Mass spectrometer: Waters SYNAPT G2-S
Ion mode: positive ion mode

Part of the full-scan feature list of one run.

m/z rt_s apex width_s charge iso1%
633.513 857 3.3e2 3 - -
809.669 857 3.3e2 4 1 81
629.349 857 3.1e2 2 - -
701.532 857 2.7e2 4 - -
977.724 857 2.6e2 3 - -
760.929 857 2.5e2 5 - -
937.744 857 5.5e2 2 1 70
737.944 857 5.3e2 4 - -
887.723 857 4.9e2 8 - -
731.933 857 4.8e2 3 - -
901.691 857 4.0e2 6 - -
124.987 857 3.8e2 5 - -
971.660 857 3.2e2 4 - -
926.717 857 3.2e2 2 - -
829.579 857 3.1e2 5 - -
656.524 857 2.8e2 1 - -
1158.780 857 2.8e2 2 - -
810.595 857 2.2e2 3 - -
973.688 857 3.9e2 4 - -
496.437 857 3.8e2 5 - -
327.257 857 3.8e2 4 - -
910.725 857 3.8e2 2 - -
687.569 857 3.6e2 11 - -
819.643 857 3.6e2 5 - -
899.671 857 3.4e2 4 - -
774.925 857 3.1e2 4 - -
985.706 857 2.7e2 3 - -
685.566 858 3.9e2 5 - -
954.738 858 2.9e2 3 - -
869.722 858 2.5e2 4 - -
837.615 858 2.5e2 3 - -
784.662 858 5.3e2 9 - -
930.707 858 5.0e2 4 - -
343.318 858 3.9e2 4 - -
383.240 858 3.5e2 4 - -
628.511 858 3.5e2 8 - -
818.573 858 3.0e2 2 - -
931.694 858 3.0e2 3 - -
745.596 858 2.9e2 5 - -
975.707 858 2.8e2 2 - -
385.258 858 2.7e2 2 - -
365.124 858 2.5e2 2 - -
944.698 858 4.9e2 3 - -
647.354 858 4.3e2 5 - -
570.468 858 3.8e2 4 - -
688.159 858 3.1e2 3 - -
684.581 858 3.0e2 3 - -
421.369 858 2.9e2 3 - -
468.393 858 2.8e2 2 - -
280.286 858 2.6e2 4 - -
419.333 858 2.6e2 2 - -
804.601 858 2.5e2 2 - -
632.637 859 5.3e2 2 - -
808.665 859 4.5e2 6 - -
956.712 859 4.4e2 3 - -
971.675 859 3.2e2 2 - -
931.733 859 3.2e2 2 - -
337.257 859 2.9e2 7 - -
126.078 859 2.3e2 2 - -
941.678 859 4.8e2 5 - -
780.672 859 4.8e2 3 - -
927.728 859 4.5e2 1 - -
757.597 859 4.1e2 2 - -
385.331 859 3.7e2 5 - -
827.637 859 3.5e2 7 - -
413.280 859 2.6e2 2 - -
748.424 859 5.1e2 10 - -
939.675 859 3.6e2 5 - -
783.573 859 3.5e2 4 - -
955.754 859 3.3e2 3 - -
370.375 859 3.1e2 7 - -
759.565 859 2.5e2 2 - -
837.649 859 2.3e2 2 - -
938.734 859 4.4e2 4 - -
603.550 859 4.2e2 2 - -
761.600 859 3.5e2 6 3 168
640.595 859 3.4e2 5 - -
619.625 859 3.0e2 1 - -
769.593 859 3.0e2 2 - -
973.669 859 2.8e2 3 - -
961.745 859 2.4e2 4 - -
926.677 859 3.7e2 5 - -
760.579 859 3.6e2 3 - -
947.784 859 3.4e2 6 - -
887.730 859 2.8e2 10 - -
844.606 859 2.8e2 3 - -
936.742 859 2.3e2 2 - -
393.319 860 4.2e2 3 - -
955.668 860 3.7e2 3 - -
822.638 860 3.6e2 6 - -
815.557 860 3.3e2 1 - -
631.505 860 3.3e2 10 - -
672.528 860 2.7e2 3 - -
967.732 860 2.4e2 3 - -
960.708 860 2.3e2 2 - -
787.606 860 5.5e2 3 - -
813.601 860 4.9e2 4 - -
290.110 860 4.3e2 5 - -
971.647 860 3.4e2 2 - -
599.513 860 3.3e2 3 - -
829.620 860 3.3e2 2 - -
946.778 860 2.9e2 3 - -
923.685 860 4.8e2 10 - -
928.688 860 4.7e2 3 - -
702.540 860 4.2e2 3 - -
731.939 860 3.8e2 4 - -
277.239 860 3.4e2 4 - -
871.584 860 3.3e2 2 - -
853.644 860 3.1e2 5 - -
744.946 860 2.9e2 1 - -
968.719 860 2.6e2 2 - -
843.598 860 4.7e2 4 - -
750.933 860 4.6e2 3 - -
138.078 860 4.1e2 16 - -
970.740 860 3.6e2 3 - -
815.581 860 3.5e2 2 - -
839.604 860 3.0e2 4 - -
796.624 860 2.9e2 2 - -
413.286 860 2.8e2 1 - -
853.611 860 2.7e2 3 - -
914.738 861 4.8e2 9 - -
971.720 861 4.0e2 4 - -
809.665 861 3.9e2 2 - -
899.676 861 3.5e2 3 - -
788.603 861 3.2e2 2 - -
969.697 861 3.0e2 4 - -
791.556 861 2.7e2 2 - -
845.613 861 2.6e2 3 - -
925.683 861 5.3e2 3 - -
790.566 861 5.1e2 3 - -
813.584 861 3.9e2 2 - -
338.362 861 3.6e2 20 - -
923.669 861 3.2e2 5 - -
784.657 861 3.1e2 2 - -
901.708 861 2.7e2 5 - -
905.677 861 2.4e2 3 - -
884.700 861 2.3e2 6 - -
801.599 861 2.3e2 2 - -
943.703 861 5.4e2 1 - -
761.919 861 5.3e2 2 - -
793.677 861 5.1e2 3 - -
551.516 861 4.8e2 7 - -
910.720 861 4.4e2 3 - -
605.486 861 3.7e2 4 - -
619.632 861 3.5e2 6 - -
327.255 861 3.2e2 4 - -
984.716 861 2.6e2 2 - -
959.765 861 2.5e2 2 - -
881.684 861 4.2e2 3 - -
936.730 861 3.9e2 2 - -
333.356 861 3.4e2 6 - -
769.592 861 3.1e2 2 - -
343.249 861 2.9e2 3 - -
794.671 861 2.6e2 3 - -
399.269 861 2.5e2 3 - -
199.204 861 2.2e2 2 - -
606.557 862 4.7e2 1 - -
942.692 862 4.5e2 3 - -
815.558 862 2.5e2 1 - -
856.605 862 2.4e2 3 - -
523.616 862 4.3e2 3 - -
325.292 862 3.5e2 3 - -
819.643 862 2.2e2 2 - -
631.579 862 4.5e2 3 - -
760.578 862 4.4e2 6 - -
813.610 862 3.9e2 3 - -
540.459 862 3.8e2 7 - -
656.513 862 3.2e2 2 - -
992.716 862 2.8e2 2 - -
744.581 862 2.8e2 3 - -
768.661 862 2.5e2 4 - -
407.355 862 2.4e2 3 - -
325.234 862 2.4e2 2 - -
606.621 862 2.3e2 2 - -
787.572 862 4.9e2 2 - -
927.731 862 4.8e2 3 - -
790.558 862 4.7e2 5 1 65
945.772 862 4.3e2 2 - -
329.339 862 4.0e2 4 - -
956.701 862 3.3e2 2 - -
591.502 862 3.0e2 2 - -
341.112 862 2.7e2 2 - -
845.657 862 2.4e2 1 - -
620.607 862 2.3e2 5 - -
393.327 863 5.2e2 2 - -
954.707 863 5.2e2 6 - -
957.713 863 4.0e2 5 - -
938.745 863 3.6e2 3 - -
817.574 863 3.4e2 7 - -
955.679 863 3.2e2 5 - -
491.392 863 2.8e2 2 - -
925.669 863 5.4e2 6 - -
591.508 863 4.2e2 5 - -
957.744 863 3.5e2 3 - -
338.363 863 2.9e2 2 - -
788.587 863 2.9e2 4 - -
808.665 863 2.9e2 3 - -
431.409 863 2.6e2 2 - -
556.453 863 2.3e2 4 - -
229.110 863 4.9e2 6 - -
